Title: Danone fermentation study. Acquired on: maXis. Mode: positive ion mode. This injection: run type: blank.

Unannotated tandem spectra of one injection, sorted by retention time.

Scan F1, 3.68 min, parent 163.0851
mass_to_charge = [105.033, 149.048, 103.001, 145.063, 133.017, 117.066]
intensity = [10000, 2539, 1150, 1111, 1071, 754]

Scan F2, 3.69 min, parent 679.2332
mass_to_charge = [365.138, 337.103, 366.142, 338.110, 486.088]
intensity = [10000, 3416, 1357, 1079, 303]

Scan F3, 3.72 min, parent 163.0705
mass_to_charge = [105.034, 103.003, 139.989, 151.066, 149.061, 140.060, 148.084, 115.050, 75.026, 144.987, 145.056, 117.936]
intensity = [10000, 2041, 1974, 1905, 1769, 1633, 1565, 1497, 1293, 1157, 1157, 1088]

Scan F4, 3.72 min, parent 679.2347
mass_to_charge = [365.136, 337.105, 366.138, 163.075, 338.107, 244.106, 419.068, 285.045, 339.107, 551.005, 304.195]
intensity = [10000, 4631, 2549, 532, 467, 392, 345, 336, 327, 317, 308]

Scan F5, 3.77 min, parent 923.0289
mass_to_charge = [789.992, 677.975, 565.959, 321.933, 247.932, 453.950, 433.941, 341.937, 678.984, 545.953, 454.934, 299.924, 319.937, 657.973, 790.979, 339.938, 250.912, 563.967, 246.921, 245.938, 451.953, 675.981, 566.962, 236.961, 229.921]
intensity = [10000, 5976, 2496, 2252, 2106, 1575, 1049, 1043, 1011, 966, 941, 916, 916, 839, 820, 794, 788, 768, 730, 717, 614, 576, 525, 518, 493]

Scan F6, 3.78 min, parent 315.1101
mass_to_charge = [149.060, 105.034, 150.064]
intensity = [10000, 1460, 1175]

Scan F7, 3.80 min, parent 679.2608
mass_to_charge = [365.136, 337.102, 366.138, 338.104, 365.093, 531.791, 434.007, 408.068, 670.747]
intensity = [10000, 6143, 2598, 723, 723, 346, 326, 316, 305]

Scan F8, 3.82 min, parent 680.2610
mass_to_charge = [365.136, 337.105, 366.139, 637.557, 632.725, 338.103]
intensity = [10000, 4844, 1675, 436, 367, 340]

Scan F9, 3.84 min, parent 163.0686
mass_to_charge = [105.033, 117.968, 137.052, 122.048, 152.990]
intensity = [10000, 4433, 2452, 2168, 1792]

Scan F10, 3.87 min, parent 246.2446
mass_to_charge = [246.243, 105.033, 228.234, 100.992, 215.026, 154.946, 229.949, 205.039, 194.059, 204.008, 217.015, 88.080, 136.931, 243.096, 163.089, 118.922]
intensity = [10000, 2239, 974, 851, 779, 754, 730, 681, 632, 584, 535, 511, 487, 487, 438, 414]

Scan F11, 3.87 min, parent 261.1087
mass_to_charge = [261.111, 244.089, 258.924, 84.964, 191.023, 143.109, 245.115, 209.020, 106.996, 168.065, 105.035]
intensity = [10000, 1202, 981, 886, 823, 791, 791, 759, 728, 728, 696]

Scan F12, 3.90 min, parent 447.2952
mass_to_charge = [447.295, 321.045, 240.021, 413.375, 169.002, 445.233, 215.021, 301.050, 307.192, 358.123, 381.868, 190.949, 206.947, 314.867, 424.718, 181.030, 335.001, 229.147, 187.914, 296.099, 343.967, 344.996, 105.032, 197.010, 337.105, 334.919, 408.990, 273.021]
intensity = [10000, 808, 783, 783, 732, 732, 707, 682, 682, 682, 657, 631, 631, 606, 581, 555, 555, 530, 505, 505, 505, 505, 480, 480, 480, 429, 429, 404]

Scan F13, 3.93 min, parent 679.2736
mass_to_charge = [365.136, 337.105, 366.137, 338.105, 367.148, 230.928, 325.026, 205.937, 408.778, 309.835, 105.033, 397.034, 336.732]
intensity = [10000, 5298, 1980, 1564, 540, 495, 382, 338, 338, 326, 315, 315, 304]

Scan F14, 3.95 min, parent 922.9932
mass_to_charge = [789.989, 677.976, 321.932, 247.935, 565.965, 433.943, 250.912, 246.923, 341.940, 229.924, 451.953, 319.932, 678.967, 339.938, 657.971, 545.953, 299.932, 411.939, 790.988, 453.941, 248.919, 342.920, 563.966, 431.939, 808.001, 655.984, 543.966, 320.913]
intensity = [10000, 8292, 3855, 3736, 3559, 1970, 1694, 1503, 1432, 1290, 1283, 1241, 1198, 1113, 1028, 1007, 935, 921, 908, 886, 851, 730, 688, 681, 610, 588, 560, 532]

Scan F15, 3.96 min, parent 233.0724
mass_to_charge = [105.033, 197.019, 179.000, 196.993, 218.075, 223.100, 114.968, 160.118, 204.135, 216.040, 105.017, 210.939, 209.070, 170.910]
intensity = [10000, 6300, 6165, 5481, 4519, 4519, 4246, 4112, 4112, 4112, 3973, 3425, 3288, 3150]

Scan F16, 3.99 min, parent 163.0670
mass_to_charge = [105.035, 107.050, 135.082, 108.052, 141.027, 91.039, 96.017, 145.016]
intensity = [10000, 4606, 1885, 994, 942, 890, 890, 890]

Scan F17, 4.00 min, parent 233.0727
mass_to_charge = [105.036, 197.012, 209.065, 202.950, 223.071, 226.162, 95.051, 137.133, 178.964, 229.931, 214.102, 186.936, 210.964, 106.038, 218.071, 201.006, 230.997, 198.013, 160.994, 191.061, 215.024]
intensity = [10000, 6586, 6411, 3847, 3249, 3249, 2565, 2480, 2480, 2394, 2223, 2051, 2051, 1966, 1966, 1882, 1882, 1796, 1710, 1539, 1539]

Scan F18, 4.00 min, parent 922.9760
mass_to_charge = [789.993, 677.975, 565.963, 247.934, 321.929, 229.923, 433.939, 545.953, 453.948, 791.001, 245.936, 657.966, 451.957, 299.928, 319.937, 341.941, 543.956, 250.913, 175.988, 185.951, 791.995, 807.987, 256.964, 675.977, 236.964, 454.941, 259.929, 655.977]
intensity = [10000, 7747, 3897, 2964, 2201, 1485, 1454, 1392, 1275, 1189, 995, 995, 956, 910, 910, 902, 754, 739, 708, 653, 638, 614, 599, 599, 544, 537, 498, 498]

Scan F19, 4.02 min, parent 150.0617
mass_to_charge = [105.033, 150.065, 106.039, 137.047, 146.995, 94.074, 76.929]
intensity = [10000, 8382, 2795, 1913, 1422, 1275, 834]

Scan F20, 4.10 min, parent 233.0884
mass_to_charge = [105.033, 209.944, 197.017, 135.079, 160.048, 168.893, 215.954, 143.054, 196.963, 164.991, 179.002, 152.949, 211.939, 158.042, 225.060]
intensity = [10000, 8282, 4141, 4000, 4000, 3713, 3572, 3428, 3428, 3285, 3141, 3000, 3000, 2713, 2286]

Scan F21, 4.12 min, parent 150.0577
mass_to_charge = [105.034, 95.048, 77.038, 131.932, 107.044, 112.956, 104.009, 122.020]
intensity = [10000, 1441, 1271, 1271, 1101, 1101, 932, 932]

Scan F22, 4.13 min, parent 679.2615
mass_to_charge = [365.136, 337.105, 366.139, 338.102, 339.109, 212.771, 620.986, 234.909, 169.020, 363.956, 626.346, 375.136, 221.020]
intensity = [10000, 4167, 1278, 800, 790, 478, 353, 343, 333, 333, 322, 312, 302]

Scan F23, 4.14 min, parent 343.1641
mass_to_charge = [163.076, 105.034, 164.079, 212.980, 285.058, 296.153, 227.064, 304.892, 300.887, 303.043, 307.129, 299.059, 149.058, 302.889, 271.891, 143.012, 193.967, 264.897, 336.926]
intensity = [10000, 3723, 1298, 536, 508, 494, 451, 451, 395, 395, 395, 381, 367, 352, 324, 310, 310, 310, 310]

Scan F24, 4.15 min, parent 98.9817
mass_to_charge = [98.985, 87.005, 80.975, 96.009]
intensity = [10000, 2847, 1489, 906]

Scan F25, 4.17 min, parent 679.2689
mass_to_charge = [365.137, 337.105, 366.139, 338.111, 367.147, 587.897, 250.911, 582.838, 159.889, 298.905, 516.044, 377.880, 384.445, 278.947, 521.034]
intensity = [10000, 5298, 1838, 1142, 675, 384, 353, 343, 332, 332, 332, 312, 312, 301, 301]

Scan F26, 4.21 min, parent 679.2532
mass_to_charge = [365.139, 337.104, 366.141, 338.111, 468.976, 550.515, 304.931, 365.085, 347.085, 566.057, 641.710, 251.872, 546.563, 318.164, 513.027, 337.198, 359.147, 506.929, 530.720, 558.851, 627.087, 347.173, 149.062, 376.114, 393.022, 377.211, 508.892, 536.071]
intensity = [10000, 6943, 1440, 1268, 620, 576, 533, 504, 490, 475, 461, 447, 447, 432, 432, 403, 403, 403, 403, 403, 389, 375, 360, 360, 360, 346, 346, 346]

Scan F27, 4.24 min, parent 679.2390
mass_to_charge = [365.138, 337.108, 366.139, 338.101, 183.056, 367.144, 604.366, 150.858, 291.891, 576.513, 584.943, 512.548, 115.959, 586.930, 583.187, 589.069, 539.990, 260.965, 278.047]
intensity = [10000, 6069, 2264, 612, 600, 487, 464, 408, 408, 385, 385, 374, 340, 340, 328, 328, 317, 306, 306]

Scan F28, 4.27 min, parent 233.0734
mass_to_charge = [215.024, 163.083, 200.058, 179.005, 206.970, 209.068, 228.039, 165.089, 118.919, 189.986, 105.031]
intensity = [10000, 8521, 6883, 6227, 4588, 4425, 4261, 4097, 3769, 3441, 2786]

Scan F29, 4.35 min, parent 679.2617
mass_to_charge = [365.136, 337.104, 338.116, 366.136, 367.146, 451.047, 530.978, 365.082, 318.977, 95.049, 412.347, 392.094, 385.036, 499.146, 633.939, 337.195, 399.080]
intensity = [10000, 4155, 1628, 1482, 583, 486, 474, 462, 425, 401, 389, 377, 364, 364, 328, 316, 316]

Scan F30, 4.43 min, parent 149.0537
mass_to_charge = [105.033, 122.016, 106.020]
intensity = [10000, 1140, 749]

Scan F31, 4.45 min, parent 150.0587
mass_to_charge = [105.033, 78.038, 77.041, 120.967, 106.047]
intensity = [10000, 1294, 982, 982, 937]

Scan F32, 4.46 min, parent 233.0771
mass_to_charge = [233.080, 105.034, 190.970, 197.013, 209.060, 105.020, 227.025, 77.034, 215.031, 125.094, 216.020]
intensity = [10000, 1153, 1074, 875, 656, 616, 576, 457, 437, 398, 338]

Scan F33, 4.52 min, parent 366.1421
mass_to_charge = [366.140, 279.736, 83.049, 243.063, 303.153, 347.008, 239.014, 149.027, 244.099, 267.053, 172.947, 284.079, 336.090, 263.029, 333.949, 263.080, 203.113, 286.831, 359.224, 364.167, 197.013, 357.932, 210.986, 285.955, 361.245]
intensity = [10000, 1149, 966, 966, 861, 809, 731, 679, 679, 679, 653, 627, 600, 574, 574, 548, 522, 522, 522, 522, 470, 444, 418, 418, 418]

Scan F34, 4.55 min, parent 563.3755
mass_to_charge = [563.380, 486.051, 246.999, 437.443, 402.783, 528.500, 279.963, 337.097, 517.292, 327.867, 462.995, 511.985, 386.206, 431.024, 105.035, 115.037, 140.995, 422.085, 177.049, 303.148, 340.392, 399.077, 417.121, 507.338, 350.147, 365.142, 352.832, 400.051]
intensity = [10000, 1284, 1223, 1040, 1009, 1009, 978, 978, 887, 856, 856, 856, 826, 826, 765, 765, 734, 734, 703, 703, 673, 673, 642, 612, 581, 581, 551, 551]

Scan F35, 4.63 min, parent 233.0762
mass_to_charge = [233.078, 215.018, 179.008, 151.977, 181.010, 216.029, 210.931, 220.067, 211.010, 160.990, 105.034, 211.940, 216.898, 209.032]
intensity = [10000, 1108, 825, 707, 684, 637, 613, 613, 590, 566, 495, 472, 472, 448]

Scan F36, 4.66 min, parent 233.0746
mass_to_charge = [215.026, 105.033, 209.063, 180.012, 191.008, 95.047, 211.986, 158.937, 198.014, 218.074]
intensity = [10000, 6737, 5053, 3268, 2873, 2179, 2179, 2080, 1783, 1783]

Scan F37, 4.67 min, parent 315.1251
mass_to_charge = [149.060, 105.035, 150.064]
intensity = [10000, 1331, 1091]

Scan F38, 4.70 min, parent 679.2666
mass_to_charge = [365.138, 337.107, 366.135, 338.109, 502.890, 599.903, 133.972, 596.776, 611.040, 140.994, 307.743, 337.046, 339.108]
intensity = [10000, 4385, 1151, 756, 430, 430, 384, 326, 326, 314, 314, 314, 302]

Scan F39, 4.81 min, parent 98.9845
mass_to_charge = [98.984, 87.005, 96.011, 97.012, 90.945]
intensity = [10000, 800, 685, 522, 343]

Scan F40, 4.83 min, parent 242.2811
mass_to_charge = [242.285, 231.055, 192.890, 216.902, 136.930]
intensity = [10000, 739, 677, 615, 585]

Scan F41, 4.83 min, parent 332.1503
mass_to_charge = [149.060, 150.064, 105.037, 285.077, 295.768, 268.891, 148.944, 275.954, 330.232, 261.940, 111.002, 173.048, 219.014, 261.916]
intensity = [10000, 1433, 1082, 464, 450, 407, 365, 351, 351, 337, 323, 323, 309, 309]

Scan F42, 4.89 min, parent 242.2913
mass_to_charge = [85.102, 212.991, 200.139, 213.147, 212.028, 123.117, 81.069, 165.079, 155.064]
intensity = [10000, 5661, 5284, 4152, 3961, 3774, 3397, 3208, 3019]

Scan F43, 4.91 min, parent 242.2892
mass_to_charge = [242.286, 154.947, 179.981, 145.017, 83.084, 133.063, 170.914, 178.944, 147.120, 163.025]
intensity = [10000, 992, 717, 661, 634, 634, 634, 634, 579, 441]

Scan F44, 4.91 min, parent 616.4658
mass_to_charge = [616.469, 175.134, 291.217, 164.920, 456.821, 574.958, 251.907, 309.136, 292.941, 337.099, 473.287, 498.009, 600.477, 459.843, 474.085, 347.014, 600.311, 133.966, 350.263, 469.062, 221.010, 545.945, 267.022, 353.107, 501.005, 542.996, 557.909, 424.864]
intensity = [10000, 7222, 5371, 2964, 2964, 2964, 2871, 2871, 2686, 2686, 2686, 2593, 2593, 2500, 2407, 2222, 2222, 2130, 2130, 2130, 2037, 2037, 1945, 1945, 1945, 1945, 1945, 1852]

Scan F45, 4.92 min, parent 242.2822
mass_to_charge = [242.286, 85.098, 210.117, 188.920, 206.865, 200.931, 218.063, 170.966, 124.938, 142.947]
intensity = [10000, 1132, 1009, 887, 856, 765, 765, 673, 612, 612]

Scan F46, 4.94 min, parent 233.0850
mass_to_charge = [105.033, 218.081, 224.052, 119.051, 173.980, 215.023, 201.002, 206.937, 189.942, 90.978, 167.014, 197.007, 169.024]
intensity = [10000, 4455, 4257, 3465, 2772, 2772, 2574, 2475, 2376, 2178, 1881, 1782, 1584]

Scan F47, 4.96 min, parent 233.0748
mass_to_charge = [209.073, 84.959, 221.077, 207.965, 111.116, 220.020, 191.964, 181.018, 197.014, 148.897, 154.945, 136.930, 221.015, 105.059, 215.015, 164.931, 206.990]
intensity = [10000, 6251, 5142, 5000, 4862, 4448, 4305, 4029, 3613, 3473, 3056, 2778, 2778, 2640, 2640, 2500, 2362]

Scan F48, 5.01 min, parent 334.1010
mass_to_charge = [149.060, 310.883, 105.038, 223.768, 313.019, 228.197, 328.933, 126.100, 270.936, 150.067, 223.980, 248.929, 297.245, 331.086, 234.926, 159.024, 299.988]
intensity = [10000, 652, 636, 620, 571, 522, 490, 424, 424, 375, 375, 375, 375, 375, 359, 343, 310]

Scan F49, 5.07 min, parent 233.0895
mass_to_charge = [218.068, 105.033, 187.027, 209.044, 157.051, 210.064, 189.047, 178.999, 197.008, 88.036, 158.932, 176.938, 154.945]
intensity = [10000, 8462, 4923, 4768, 4615, 4308, 3999, 3846, 3539, 3384, 2770, 2770, 2461]

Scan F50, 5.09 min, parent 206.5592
mass_to_charge = [148.089, 105.034, 204.054, 165.115, 124.086, 83.064, 128.052, 190.964, 157.964, 198.021, 189.947, 166.096, 121.030, 84.960, 165.939, 200.949, 165.147, 205.035, 183.924, 188.140]
intensity = [10000, 6665, 6577, 3948, 3684, 3420, 3420, 2808, 2720, 2544, 2280, 2106, 2018, 1842, 1754, 1666, 1578, 1578, 1492, 1404]

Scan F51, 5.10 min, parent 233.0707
mass_to_charge = [215.030, 218.067, 197.010, 175.004, 191.938, 188.068, 178.999, 105.031, 151.119, 149.939, 193.931, 168.984, 190.114, 129.861, 204.092]
intensity = [10000, 8654, 5243, 4266, 4023, 3412, 3169, 3047, 3047, 2682, 2561, 2437, 2437, 2315, 1951]
